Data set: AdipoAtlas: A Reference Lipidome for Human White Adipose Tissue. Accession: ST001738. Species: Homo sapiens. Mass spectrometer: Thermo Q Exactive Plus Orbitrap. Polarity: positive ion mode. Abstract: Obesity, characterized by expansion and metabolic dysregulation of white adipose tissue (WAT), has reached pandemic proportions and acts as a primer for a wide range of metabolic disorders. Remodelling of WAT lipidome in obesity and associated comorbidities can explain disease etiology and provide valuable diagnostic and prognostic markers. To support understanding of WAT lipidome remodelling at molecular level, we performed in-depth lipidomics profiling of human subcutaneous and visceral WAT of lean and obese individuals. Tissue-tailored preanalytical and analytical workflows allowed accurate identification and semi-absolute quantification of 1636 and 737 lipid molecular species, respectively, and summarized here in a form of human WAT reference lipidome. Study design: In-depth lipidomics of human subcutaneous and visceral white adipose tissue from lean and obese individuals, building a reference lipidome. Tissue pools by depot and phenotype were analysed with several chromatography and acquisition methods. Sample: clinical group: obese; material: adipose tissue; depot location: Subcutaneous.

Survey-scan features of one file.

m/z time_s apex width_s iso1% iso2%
368.225 166 4.1e5 8 21 -
374.262 166 2.3e5 5 - -
316.212 166 2.1e5 9 - -
231.021 166 4.4e5 9 - -
320.295 166 2.2e5 4 - -
214.084 167 3.9e5 7 - -
341.186 167 1.1e6 6 26 -
292.248 168 6.3e5 5 - -
171.097 168 2.8e5 6 - -
214.095 168 2.8e5 6 - -
485.309 169 3.5e5 6 22 -
480.353 169 8.2e5 8 26 -
391.284 170 2.2e5 65 - -
242.186 170 4.3e5 6 - -
382.347 171 4.1e5 12 - -
221.170 171 4.4e5 11 26 -
288.091 172 8.0e5 5 14 -
192.113 173 5.0e5 5 - -
334.238 173 1.7e6 7 - -
186.113 173 4.3e5 25 - -
637.468 173 3.7e5 9 43 -
151.098 175 2.5e6 7 - -
165.114 175 1.6e6 7 7 -
163.098 175 1.6e6 7 7 -
178.109 175 1.2e6 9 - -
192.124 175 1.2e6 3 - -
176.093 175 7.3e5 9 - -
167.093 175 5.1e5 3 - -
276.217 175 3.8e5 6 - -
188.093 175 3.6e5 4 - -
264.176 175 1.4e6 5 18 -
210.058 175 8.8e5 320 - -
258.279 175 4.5e5 5 21 -
335.241 175 4.0e5 6 - -
312.253 176 2.6e5 18 28 -
637.970 176 2.3e5 9 - -
244.227 176 3.2e5 5 - -
152.107 177 5.5e5 5 13 -
214.084 177 3.4e5 10 - -
194.140 178 6.4e5 3 - -
290.269 178 3.8e5 9 - -
214.095 178 3.8e5 9 - -
318.279 178 7.8e5 5 22 -
374.262 179 2.7e5 5 26 -
284.222 180 4.1e5 30 - -
464.208 181 7.2e5 8 27 -
175.098 182 2.6e5 7 - -
355.722 183 1.1e6 10 - -
697.361 183 2.4e5 9 - -
242.510 183 2.2e5 6 - -
346.707 183 1.1e6 10 37 -
869.093 183 2.1e5 10 - -
379.711 184 8.7e5 15 37 -
362.759 184 4.8e5 7 - -
242.175 184 4.0e5 6 - -
214.095 184 3.1e5 13 - -
692.406 185 1.9e6 9 35 7
741.387 185 4.5e5 16 38 -
657.367 185 3.3e5 15 34 -
337.700 186 5.8e5 13 - -
180.124 186 5.6e5 10 - -
357.698 186 2.9e5 8 - -
369.222 186 1.0e6 16 - -
336.225 186 5.2e5 14 - -
188.092 186 2.8e5 6 - -
151.098 187 2.2e6 6 - -
613.340 187 2.6e5 7 - -
379.180 187 2.4e5 14 - -
318.196 188 5.4e5 10 - -
360.206 188 3.2e5 10 - -
324.185 188 2.4e5 20 - -
378.236 189 1.3e6 17 - -
313.209 189 4.2e5 6 34 -
214.095 189 3.8e5 9 - -
214.084 189 3.7e5 20 - -
304.696 189 2.3e5 6 - -
560.302 190 7.2e5 5 41 -
369.723 190 2.8e5 11 - -
550.629 190 2.3e6 6 39 8
177.114 190 4.8e5 10 - -
175.098 190 2.4e5 10 - -
221.170 191 1.9e6 6 31 -
383.213 191 1.7e6 20 - -
323.181 191 1.6e6 20 - -
441.332 191 3.7e5 6 26 -
280.175 191 3.2e5 19 - -
522.597 193 1.1e6 6 43 -
175.955 193 2.7e5 53 - -
302.196 194 1.9e6 6 18 -
405.195 194 8.8e5 20 - -
290.248 194 7.9e5 5 20 -
400.357 194 6.3e5 16 29 -
494.566 194 5.0e5 4 33 -
384.217 194 2.6e5 19 - -
228.232 195 5.9e5 6 17 -
343.332 195 2.5e5 7 - -
203.139 196 2.1e5 10 - -
199.006 197 2.2e5 35 - -
163.099 197 2.3e6 5 24 -
421.259 197 4.8e5 23 - -
177.055 198 7.7e5 104 - -
163.969 198 2.9e5 51 - -
462.342 198 2.1e5 11 - -
165.114 199 7.5e5 3 - -
192.124 199 4.6e5 3 - -
178.109 199 4.6e5 3 - -
480.353 199 4.0e5 9 33 -
176.093 199 3.8e5 3 - -
368.425 199 3.7e5 5 34 -
177.114 199 3.5e5 3 - -
244.227 199 2.6e5 11 - -
204.125 199 2.4e5 4 - -
151.098 199 9.9e5 3 - -
190.109 199 4.0e5 3 - -
184.003 199 2.7e5 45 - -
214.084 200 3.1e5 13 - -
201.976 201 2.7e5 50 - -
198.996 201 2.5e5 9 - -
624.101 201 2.1e5 11 - -
518.255 201 2.3e5 5 - -
242.284 203 1.4e6 6 18 -
645.429 203 1.1e6 36 - -
326.233 203 8.4e5 6 19 -
184.170 203 4.3e5 6 - -
206.175 203 9.1e5 6 12 -
174.957 203 3.0e5 48 - -
205.038 203 2.6e5 47 - -
416.352 203 2.4e5 6 - -
179.093 205 2.5e5 9 - -
645.931 205 6.7e5 31 - -
453.325 205 3.4e5 13 - -
614.423 205 2.8e5 9 - -
213.077 205 2.6e5 81 - -
214.084 206 3.7e5 20 - -
286.310 206 2.4e5 8 - -
159.976 206 4.1e5 50 - -
452.322 207 1.4e6 24 - -
268.191 207 7.9e5 5 16 -
457.277 207 7.3e5 8 28 -
504.239 207 3.6e5 5 33 -
198.997 207 2.2e5 9 - -
153.114 208 1.1e6 6 - -
284.295 208 8.9e5 6 28 -
167.129 208 3.5e5 6 - -
203.070 208 2.9e5 28 - -
217.120 208 2.5e5 6 - -
164.092 208 4.0e5 80 - -
234.206 208 3.7e5 8 - -
614.758 208 2.8e5 24 - -
202.013 208 2.7e5 31 - -
341.255 209 1.4e6 8 19 -
517.411 209 5.2e5 6 29 -
199.006 209 2.5e5 12 - -
222.055 209 2.3e5 4 - -
299.244 209 2.3e5 6 - -
646.432 210 3.5e5 21 - -
176.983 211 2.3e6 65 - -
297.991 211 3.2e5 25 - -
637.468 211 2.3e5 7 65 -
899.103 211 2.5e5 18 - -
163.098 212 8.9e5 3 - -
315.964 212 3.9e5 33 - -
214.085 212 2.8e5 3 - -
337.169 212 2.7e5 8 - -
180.978 212 3.1e5 27 - -
198.997 213 2.5e5 9 - -
151.098 213 1.1e6 4 - -
192.124 213 5.8e5 5 - -
605.414 213 4.4e5 16 56 -
490.224 213 3.3e5 5 28 -
177.114 213 2.9e5 5 - -
204.124 213 2.6e5 6 - -
179.129 213 2.5e5 3 - -
152.118 213 2.4e5 4 - -
445.390 213 2.4e5 6 - -
898.602 213 2.3e5 35 - -
206.140 213 2.2e5 4 - -
178.109 214 5.0e5 5 - -
619.755 214 3.6e5 11 - -
214.095 214 3.9e5 10 - -
184.062 215 4.0e5 35 - -
282.206 215 2.9e5 27 - -
694.466 215 2.7e5 27 - -
653.452 215 2.1e5 5 - -
211.012 215 2.2e6 66 - -
228.232 215 1.5e6 6 16 -
605.079 215 4.4e5 16 24 -
648.380 215 3.0e5 32 - -
633.891 215 3.0e5 15 84 -
161.968 217 1.0e6 57 - -
681.458 217 5.0e5 32 69 -
184.065 217 2.2e5 40 - -
599.748 217 2.2e5 3 - -
631.915 217 1.8e6 38 42 -
475.325 217 2.6e5 8 - -
214.084 218 3.3e5 9 - -
388.394 218 2.9e5 5 - -
219.174 219 1.7e6 9 17 -
298.347 219 7.9e5 8 21 -
340.209 219 2.5e5 9 - -
401.724 220 6.3e5 27 46 -
629.433 220 2.7e5 32 - -
632.918 220 2.4e5 17 - -
348.722 220 2.4e6 23 37 -
151.098 220 8.7e5 3 - -
165.114 220 7.0e5 3 - -
167.129 220 3.6e5 3 - -
180.124 220 2.9e5 3 - -
179.129 220 2.3e5 4 - -
206.140 220 2.2e5 5 - -
300.147 221 2.0e6 6 17 31
390.733 221 1.5e6 25 41 -
449.222 221 6.8e5 15 18 -
359.713 221 4.8e5 24 - -
356.389 221 2.7e5 6 - -
360.362 223 2.2e6 5 26 -
358.238 223 6.4e5 24 - -
395.757 223 4.8e5 9 58 -
170.118 223 2.6e5 9 - -
701.393 223 2.5e5 8 - -
785.414 223 2.3e5 10 - -
694.967 223 2.3e5 12 - -
306.290 223 2.4e6 4 24 -
696.437 223 2.4e6 23 35 9
780.591 223 2.2e6 10 44 12
780.458 223 2.2e6 21 38 10
653.928 223 2.0e6 54 - -
367.207 223 1.7e6 15 - -
667.442 223 1.0e6 52 32 -
453.343 223 1.0e6 13 26 -
772.524 223 8.9e5 10 49 -
790.505 223 4.9e5 11 59 -
766.574 223 4.6e5 9 50 -
710.417 223 4.5e5 46 44 -
788.488 223 4.4e5 8 40 -
394.749 223 4.4e5 7 55 -
762.543 223 3.8e5 8 50 -
428.243 223 3.0e5 10 - -
769.516 223 2.7e5 6 93 -
198.997 223 2.5e5 16 - -
221.170 224 1.3e6 7 34 -
244.263 224 3.9e5 5 - -
368.211 225 2.7e5 12 - -
270.315 225 3.5e5 6 - -
214.095 225 2.8e5 3 - -
704.474 225 2.1e5 33 - -
427.240 226 1.4e6 15 - -
163.098 226 5.3e5 5 - -
242.284 226 4.6e5 5 24 -
214.084 226 3.9e5 6 - -
201.005 226 2.3e5 23 - -
756.508 227 3.2e5 7 - -
757.516 227 5.3e5 6 92 -
530.288 227 3.2e5 9 - -
394.270 227 2.6e5 10 - -
484.282 227 2.5e5 8 - -
746.509 228 1.9e6 7 47 -
230.248 228 1.5e6 5 19 -
667.944 228 8.9e5 48 14 -
762.472 228 6.7e5 9 - -
381.741 228 5.9e5 8 46 -
620.089 228 4.1e5 31 - -
743.500 228 3.6e5 7 96 -
736.527 228 3.1e5 7 47 -
920.615 228 3.4e5 10 59 -
214.096 228 3.1e5 7 - -
757.010 228 2.8e5 8 - -
659.481 228 2.7e5 9 - -
524.379 229 4.9e5 8 37 -
764.559 229 3.6e5 10 - -
502.293 229 2.1e5 9 - -
792.554 229 1.1e6 9 52 -
791.540 229 5.0e5 9 - -
443.272 229 3.2e5 25 - -
763.476 229 3.0e5 8 30 -
710.512 229 2.7e5 8 - -
153.113 230 1.1e6 4 - -
151.098 230 7.7e5 3 - -
771.561 231 3.2e5 7 - -
214.084 232 4.6e5 6 - -
740.559 232 2.3e5 9 - -
211.012 232 2.0e6 9 - -
766.015 232 2.9e5 6 - -
160.023 232 2.4e5 7 - -
629.098 232 2.4e5 50 - -
754.575 233 1.9e6 14 52 20
764.522 233 1.4e6 10 46 -
790.536 233 8.3e5 10 - -
795.573 233 4.1e5 12 - -
256.275 233 3.3e5 5 - -
198.996 233 2.3e5 13 - -
754.538 233 3.4e5 10 44 -
403.754 233 2.6e5 10 73 -
176.983 234 2.0e6 15 - -
796.586 234 5.9e5 12 50 -
794.570 234 9.7e5 11 - -
742.526 234 4.5e5 5 - -
360.268 234 2.3e5 7 - -
806.500 234 2.2e5 11 63 -
349.725 235 2.1e5 22 - -
161.082 235 2.3e5 6 - -
366.218 235 2.2e5 5 - -
272.258 236 2.4e6 6 18 -
496.348 236 1.4e6 9 - -
654.931 236 3.2e5 27 - -
717.562 236 3.2e5 11 - -
782.606 236 2.1e5 15 59 -
340.209 236 2.6e5 5 - -
202.217 237 4.6e5 5 - -
368.425 237 1.9e6 5 29 -
497.351 237 3.9e5 8 - -
738.506 237 3.7e5 14 43 -
501.303 237 2.6e5 9 41 -
276.269 237 2.3e5 5 - -
321.290 238 9.7e5 6 21 -
151.098 238 9.6e5 10 - -
153.113 238 9.0e5 6 - -
714.543 238 7.0e5 10 45 -
163.098 238 6.5e5 8 - -
165.114 238 6.3e5 4 - -
228.243 238 5.2e5 5 - -
192.124 238 4.1e5 4 - -
178.109 238 3.9e5 4 - -
190.109 238 3.1e5 4 - -
355.722 238 2.3e5 15 - -
738.474 238 2.2e5 8 - -
699.515 238 2.2e5 10 - -
204.124 238 2.1e5 5 - -
644.108 238 3.5e5 12 - -
214.096 239 2.8e5 3 - -
347.256 239 2.6e5 7 - -
176.093 239 2.5e5 5 - -
177.114 239 2.4e5 5 - -
355.220 239 7.6e5 15 - -
770.570 240 1.6e6 8 52 18
654.430 240 9.0e5 34 - -
210.097 240 7.0e5 9 - -
716.559 240 5.8e5 13 - -
692.406 240 3.0e5 16 - -
359.175 240 2.5e5 5 - -
688.527 240 2.1e5 11 61 -
674.512 240 1.5e6 9 49 -
239.212 240 1.1e6 5 10 -
346.253 240 9.3e5 6 - -
698.511 240 6.3e5 8 - -
316.212 240 5.4e5 5 - -
193.071 240 5.0e5 9 - -
758.606 240 2.6e5 17 - -
716.980 240 2.3e5 19 64 -
370.749 240 2.3e5 5 70 -
205.086 240 2.2e5 56 - -
340.394 241 5.0e5 5 22 -
209.201 241 3.8e5 5 - -
754.443 241 3.3e5 34 - -
341.186 241 3.4e5 7 28 -
219.018 242 5.7e5 8 - -
346.707 242 2.5e5 12 - -
306.279 242 8.8e5 5 26 -
391.754 243 3.0e5 14 - -
215.053 243 2.9e5 9 - -
214.095 243 4.0e5 15 - -
732.554 244 3.2e5 9 54 -
199.006 244 2.5e5 18 - -
703.471 245 4.5e5 46 - -
714.507 245 3.6e5 8 - -
730.540 245 2.9e5 5 40 -
643.774 245 2.6e5 19 - -
677.531 245 2.2e5 15 - -
312.362 245 1.3e6 5 23 -
198.996 245 3.3e5 19 - -
190.109 247 2.7e5 8 - -
153.113 247 8.8e5 2 - -
151.098 247 7.6e5 3 - -
369.384 247 7.2e5 6 30 -
165.114 247 6.5e5 3 - -
676.528 247 4.9e5 12 - -
178.109 247 3.6e5 7 - -
825.488 247 3.5e5 23 28 -
192.124 247 3.2e5 6 - -
283.158 247 3.1e5 9 - -
635.099 247 2.4e5 17 - -
176.093 247 2.3e5 6 - -
180.124 247 2.2e5 7 - -
711.566 248 1.6e6 10 42 -
336.290 249 1.7e6 6 25 -
424.239 249 2.8e5 4 - -
378.746 249 2.4e5 10 - -
310.186 249 2.3e5 8 - -
200.237 249 2.3e5 4 - -
282.155 249 2.3e6 10 - -
703.973 249 3.9e5 42 - -
174.185 250 5.3e5 5 - -
634.430 250 3.5e5 30 111 -
690.507 251 1.0e6 8 42 -
824.485 251 7.8e5 24 - -
201.997 251 7.1e5 194 - -
265.128 251 4.3e5 10 - -
704.559 251 3.4e5 8 - -
596.437 251 3.1e5 6 61 -
692.523 251 3.0e5 7 45 -
